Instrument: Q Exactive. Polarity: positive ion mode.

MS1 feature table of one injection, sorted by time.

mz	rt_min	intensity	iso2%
831.091	10.93	5.1e4	-
747.907	10.93	4.5e4	-
710.034	10.95	1.9e5	-
649.929	10.95	4.7e4	-
988.313	10.98	8.4e4	-
988.113	10.98	7.9e4	-
706.003	10.98	6.6e4	-
618.448	11.00	1.5e5	-
567.969	11.00	1.1e5	-
166.098	11.00	9.0e4	-
824.262	11.00	5.9e4	-
318.081	11.00	4.4e4	-
706.224	11.03	4.9e5	-
618.197	11.03	4.3e5	-
617.821	11.03	4.3e5	-
627.948	11.03	4.0e5	17
383.115	11.03	3.3e5	-
546.999	11.03	3.0e5	23
525.030	11.03	2.7e5	-
830.507	11.03	2.6e5	-
823.594	11.03	2.2e5	-
830.925	11.03	1.5e5	-
149.056	11.03	1.3e5	-
706.654	11.03	1.3e5	-
823.427	11.03	1.3e5	-
245.077	11.03	1.1e5	-
831.673	11.03	9.9e4	-
551.953	11.03	9.6e4	-
508.034	11.03	9.4e4	-
905.734	11.03	8.4e4	-
201.051	11.03	7.3e4	-
996.205	11.03	6.4e4	-
545.960	11.03	6.1e4	-
826.259	11.03	5.4e4	-
81.997	11.03	5.0e4	-
97.991	11.03	4.8e4	-
705.938	11.05	4.1e5	-
589.009	11.05	2.3e5	20
380.111	11.05	1.6e5	-
194.085	11.05	1.6e5	-
